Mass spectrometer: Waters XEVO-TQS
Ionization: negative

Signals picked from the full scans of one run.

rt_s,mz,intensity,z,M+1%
348,120.418,1.5e6,-,-
351,62.091,6.1e6,-,-
351,61.835,6.0e6,-,-
351,62.155,5.3e6,-,-
351,146.795,2.9e6,-,-
351,94.488,1.7e6,-,-
351,255.950,1.6e6,-,-
351,135.783,1.2e6,-,-
351,203.262,1.2e6,-,-
351,136.104,1.1e6,-,-
351,60.043,1.0e6,-,-
351,157.039,9.6e5,-,-
353,255.182,5.0e6,-,-
353,449.725,3.4e6,-,-
353,255.630,2.0e6,-,-
353,166.002,1.7e6,-,-
353,264.913,1.5e6,-,-
353,269.138,1.3e6,-,-
353,158.960,1.2e6,-,-
353,127.717,1.2e6,-,-
353,59.914,1.1e6,-,-
353,253.326,1.0e6,-,-
353,123.555,8.3e5,-,-
353,127.973,6.9e5,-,-
356,210.881,9.9e6,-,-
356,210.433,3.7e6,-,-
356,283.286,3.5e6,-,-
356,232.967,3.1e6,-,-
356,253.197,2.0e6,-,-
356,166.066,1.9e6,-,-
356,174.581,1.7e6,-,-
356,253.261,1.1e6,-,-
358,210.817,9.2e6,-,-
358,210.945,9.1e6,-,-
358,211.137,8.4e6,-,-
358,211.073,7.4e6,-,-
358,210.561,6.6e6,-,-
358,210.625,6.2e6,-,-
358,211.329,4.0e6,-,-
358,283.158,3.8e6,-,-
358,211.393,3.4e6,-,-
358,211.649,3.2e6,-,-
358,127.845,1.6e6,-,-
358,232.711,1.6e6,-,-
358,449.661,1.5e6,-,-
358,165.490,1.5e6,-,-
358,479.171,1.4e6,-,-
358,179.575,9.1e5,-,-
358,119.265,8.8e5,-,-
361,255.374,5.2e6,-,-
361,477.827,2.6e6,-,-
361,197.052,2.0e6,-,-
361,154.926,9.2e5,-,-
364,146.603,1.9e6,-,-
364,211.841,1.5e6,-,-
364,172.532,1.5e6,-,-
364,118.689,1.4e6,-,-
366,478.019,2.7e6,-,-
366,477.955,2.0e6,-,-
366,253.005,1.9e6,-,-
366,165.938,1.7e6,-,-
366,154.862,1.6e6,-,-
366,180.215,1.5e6,-,-
366,60.107,1.4e6,-,-
366,168.819,1.1e6,-,-
366,498.375,1.1e6,-,-
366,498.887,9.3e5,-,-
369,244.683,1.0e7,-,-
369,255.054,4.5e6,-,-
369,174.965,1.7e6,-,-
369,179.895,1.7e6,-,-
369,451.134,1.6e6,-,-
369,232.647,1.6e6,-,-
369,158.832,1.1e6,-,-
369,179.831,1.0e6,-,-
369,341.285,9.3e5,-,-
369,133.223,9.2e5,-,-
369,203.006,8.6e5,-,-
369,479.363,7.0e5,-,-
372,114.912,3.4e6,-,-
372,136.936,1.5e6,-,-
372,341.157,1.2e6,-,-
372,264.849,9.5e5,-,-
372,159.024,9.2e5,-,-
372,479.107,8.8e5,-,-
374,255.118,4.1e6,-,-
374,151.277,2.0e6,-,-
374,180.087,1.9e6,-,-
374,253.069,1.4e6,-,-
374,256.398,1.3e6,-,-
374,154.606,1.2e6,-,-
374,253.390,8.2e5,-,-
377,255.438,3.2e6,-,-
377,172.852,2.2e6,-,-
377,172.980,2.0e6,-,-
377,134.951,1.8e6,-,-
377,252.941,1.7e6,-,-
377,283.734,1.1e6,-,-
377,284.182,8.6e5,-,-
377,128.165,8.0e5,-,-
379,61.899,7.6e6,-,-
379,194.748,2.2e6,-,-
379,478.723,1.4e6,-,-
379,265.169,1.2e6,-,-
379,156.655,1.1e6,-,-
382,450.173,2.8e6,-,-
382,119.073,2.2e6,-,-
382,179.511,1.4e6,-,-
382,341.029,1.0e6,-,-
382,201.982,9.7e5,-,-
382,141.353,8.4e5,-,-
385,119.137,2.0e6,-,-
385,146.923,1.8e6,-,-
385,136.808,1.6e6,-,-
385,147.115,1.6e6,-,-
385,146.731,1.5e6,-,-
385,154.798,1.2e6,-,-
385,136.616,9.9e5,-,-
385,256.526,9.7e5,-,-
385,165.746,9.2e5,-,-
385,203.070,9.0e5,-,-
385,156.847,8.5e5,-,-
387,62.027,6.4e6,-,-
387,254.990,4.1e6,-,-
387,61.451,2.9e6,-,-
387,180.151,1.4e6,-,-
387,123.747,1.3e6,-,-
387,94.424,1.2e6,-,-
390,61.963,6.4e6,-,-
390,282.710,2.3e6,-,-
390,118.817,2.3e6,-,-
390,233.031,1.3e6,-,-
390,88.790,1.0e6,-,-
393,58.442,5.6e6,-,-
393,154.990,1.3e6,-,-
393,59.850,1.1e6,-,-
393,59.786,1.0e6,-,-
393,498.759,8.2e5,-,-
395,116.576,2.3e6,-,-
395,136.744,1.5e6,-,-
395,165.554,1.2e6,-,-
398,61.579,5.4e6,-,-
398,253.133,2.3e6,-,-
398,165.490,1.9e6,-,-
398,201.406,1.4e6,-,-
398,211.393,1.1e6,-,-
398,195.004,1.1e6,-,-
398,165.874,1.0e6,-,-
401,61.643,5.0e6,-,-
401,61.515,3.7e6,-,-
401,136.680,1.1e6,-,-
401,76.561,9.5e5,-,-
403,166.194,1.8e6,-,-
403,147.051,1.2e6,-,-
406,137.128,2.2e6,-,-
406,165.810,1.8e6,-,-
406,175.157,1.2e6,-,-
406,498.631,1.2e6,-,-
406,137.256,9.6e5,-,-
408,95.000,2.9e6,-,-
408,477.891,2.3e6,-,-
408,172.596,2.2e6,-,-
408,253.005,1.6e6,-,-
408,134.823,1.5e6,-,-
411,478.147,4.3e6,-,-
411,451.326,1.9e6,-,-
411,175.093,1.5e6,-,-
411,136.872,1.5e6,-,-
411,95.320,1.4e6,-,-
411,194.684,1.4e6,-,-
411,555.664,1.4e6,-,-
411,451.582,1.3e6,-,-
411,156.911,1.2e6,-,-
411,548.815,1.2e6,-,-
411,196.540,1.2e6,-,-
411,135.719,1.1e6,-,-
411,165.618,9.0e5,-,-
414,450.942,2.3e6,-,-
414,555.920,1.8e6,-,-
414,196.796,1.8e6,-,-
414,477.699,1.5e6,-,-
414,137.192,1.4e6,-,-
414,158.768,1.3e6,-,-
414,135.911,1.1e6,-,-
416,214.466,9.2e6,-,-
416,214.530,7.5e6,-,-
416,213.377,7.1e6,-,-
416,214.978,5.6e6,-,-
416,215.234,5.3e6,-,-
416,214.914,5.2e6,-,-
416,214.786,5.0e6,-,-
416,215.042,5.0e6,-,-
416,215.106,4.8e6,-,-
416,214.850,4.6e6,-,-
416,215.170,4.4e6,-,-
416,214.722,4.2e6,-,-
416,451.070,4.1e6,-,-
416,214.658,4.0e6,-,-
416,215.298,3.8e6,-,-
416,115.232,3.7e6,-,-
416,451.262,3.5e6,-,-
416,450.494,3.5e6,-,-
416,214.594,3.3e6,-,-
416,115.104,3.2e6,-,-
416,450.686,3.1e6,-,-
416,450.558,3.0e6,-,-
416,450.814,2.6e6,-,-
416,451.134,2.3e6,-,-
416,78.610,1.8e6,-,-
416,127.909,1.8e6,-,-
416,137.064,1.7e6,-,-
416,127.973,1.7e6,-,-
416,450.750,1.6e6,-,-
416,79.186,1.5e6,-,-
416,451.006,1.4e6,-,-
416,127.717,1.3e6,-,-
416,89.174,1.3e6,-,-
416,128.293,1.3e6,-,-
416,451.198,1.2e6,-,-
416,194.876,1.2e6,-,-
416,283.606,9.2e5,-,-
419,136.808,1.9e6,-,-
419,78.930,1.6e6,-,-
419,194.940,1.5e6,-,-
419,165.746,1.2e6,-,-
419,127.781,1.2e6,-,-
419,78.482,1.1e6,-,-
419,201.790,1.0e6,-,-
419,199.037,8.2e5,-,-
422,172.788,2.1e6,-,-
422,477.763,1.4e6,-,-
422,119.265,1.3e6,-,-
422,200.445,1.1e6,-,-
422,165.938,9.4e5,-,-
424,175.029,1.9e6,-,-
424,195.132,1.5e6,-,-
424,255.758,1.5e6,-,-
424,201.726,1.5e6,-,-
424,135.847,1.1e6,-,-
424,179.895,8.3e5,-,-
427,117.345,9.2e6,-,-
427,116.448,5.5e6,-,-
427,72.848,4.6e6,-,-
427,73.040,4.1e6,-,-
427,73.104,3.9e6,-,-
427,117.409,3.5e6,-,-
427,150.637,1.4e6,-,-
427,136.680,1.2e6,-,-
427,194.555,1.2e6,-,-
427,498.823,1.2e6,-,-
427,210.689,1.1e6,-,-
430,115.168,2.8e6,-,-
430,118.561,1.9e6,-,-
430,94.424,1.4e6,-,-
430,479.235,1.3e6,-,-
430,478.659,1.2e6,-,-
430,451.454,1.1e6,-,-
432,137.000,2.0e6,-,-
432,174.773,1.4e6,-,-
432,232.967,1.0e6,-,-
432,233.031,1.0e6,-,-
432,255.886,8.8e5,-,-
432,202.430,8.6e5,-,-
435,172.660,2.7e6,-,-
435,201.342,2.6e6,-,-
435,195.004,1.6e6,-,-
435,210.817,1.5e6,-,-
435,194.619,1.5e6,-,-
435,194.812,1.5e6,-,-
435,265.105,1.2e6,-,-
435,264.977,1.2e6,-,-
435,135.719,8.6e5,-,-
437,197.052,2.8e6,-,-
437,179.447,2.1e6,-,-
437,283.542,1.9e6,-,-
437,196.860,1.5e6,-,-
437,154.670,1.3e6,-,-
437,194.427,9.8e5,-,-
440,116.512,1.0e7,-,-
440,73.168,5.8e6,-,-
440,72.720,4.3e6,-,-
440,72.656,4.1e6,-,-
440,73.232,3.2e6,-,-
440,172.532,2.8e6,-,-
440,194.748,1.7e6,-,-
440,155.182,1.3e6,-,-
440,140.457,1.1e6,-,-
443,136.936,2.1e6,-,-
443,154.862,1.7e6,-,-
443,155.118,1.3e6,-,-
443,147.115,1.3e6,-,-
443,137.128,1.2e6,-,-
445,88.854,1.9e6,-,-
445,135.015,1.8e6,-,-
445,123.939,1.1e6,-,-
445,77.073,8.5e5,-,-
448,133.607,3.7e6,-,-
448,133.479,2.7e6,-,-
448,133.543,2.4e6,-,-
448,134.567,2.1e6,-,-
448,88.790,1.8e6,-,-
448,140.585,1.7e6,-,-
448,160.752,1.5e6,-,-
448,253.133,1.3e6,-,-
448,124.067,1.1e6,-,-
451,173.236,2.0e6,-,-
451,71.055,2.0e6,-,-
453,217.859,1.3e6,-,-
453,76.497,8.1e5,-,-
453,76.817,6.3e5,-,-
456,114.592,8.1e6,-,-
456,114.528,8.0e6,-,-
456,133.863,7.2e6,-,-
456,134.183,7.1e6,-,-
456,134.055,6.8e6,-,-
456,133.927,6.6e6,-,-
456,115.296,6.1e6,-,-
456,114.464,5.9e6,-,-
456,133.991,5.8e6,-,-
456,134.247,5.7e6,-,-
456,115.360,5.5e6,-,-
456,133.799,5.1e6,-,-
456,308.829,4.9e6,-,-
456,133.671,4.8e6,-,-
456,133.735,4.4e6,-,-
456,134.311,4.4e6,-,-
456,134.119,3.7e6,-,-
456,308.573,3.6e6,-,-
456,70.863,3.0e6,-,-
456,70.927,2.7e6,-,-
456,331.939,2.7e6,-,-
456,134.823,2.3e6,-,-
456,134.759,2.2e6,-,-
456,71.247,2.2e6,-,-
456,71.311,2.1e6,-,-
456,331.747,2.1e6,-,-
456,114.400,2.1e6,-,-
456,89.174,2.0e6,-,-
456,88.918,2.0e6,-,-
456,89.110,2.0e6,-,-
456,331.619,1.8e6,-,-
456,88.982,1.8e6,-,-
456,231.047,1.7e6,-,-
456,70.799,1.7e6,-,-
456,71.119,1.7e6,-,-
456,135.079,1.6e6,-,-
456,134.631,1.4e6,-,-
456,331.427,1.4e6,-,-
456,288.535,1.3e6,-,-
456,332.067,1.2e6,-,-
456,450.622,1.2e6,-,-
456,331.811,1.2e6,-,-
459,236.425,2.3e6,-,-
459,71.183,2.2e6,-,-
459,134.887,1.8e6,-,-
459,88.662,1.7e6,-,-
459,331.875,1.6e6,-,-
459,70.607,1.6e6,-,-
459,134.695,1.6e6,-,-
459,70.671,1.6e6,-,-
459,89.238,1.5e6,-,-
459,134.503,1.4e6,-,-
459,70.543,1.3e6,-,-
461,88.534,1.6e6,-,-
464,88.726,1.5e6,-,-
464,59.914,1.4e6,-,-
466,164.914,6.3e6,-,-
466,216.771,3.9e6,-,-
466,332.003,1.5e6,-,-
466,256.206,1.3e6,-,-
466,79.058,1.0e6,-,-
469,121.186,3.7e6,-,-
469,172.532,2.4e6,-,-
469,70.991,2.2e6,-,-
469,121.378,1.3e6,-,-
469,166.066,1.1e6,-,-
472,164.786,6.2e6,-,-
474,237.129,6.1e6,-,-
474,236.937,5.9e6,-,-
474,236.809,4.6e6,-,-
474,237.193,4.5e6,-,-
474,314.975,4.0e6,-,-
474,356.713,3.5e6,-,-
474,237.257,3.2e6,-,-
474,236.489,2.8e6,-,-
474,278.869,1.5e6,-,-
474,172.468,1.3e6,-,-
477,174.581,1.0e7,-,-
477,194.876,9.3e6,-,-
477,175.157,8.1e6,-,-
477,174.517,7.8e6,-,-
477,175.221,7.5e6,-,-
477,195.132,6.8e6,-,-
477,195.196,5.2e6,-,-
477,236.873,4.8e6,-,-
477,195.260,4.2e6,-,-
477,175.285,4.1e6,-,-
477,252.941,3.3e6,-,-
477,119.009,2.1e6,-,-
477,253.069,2.0e6,-,-
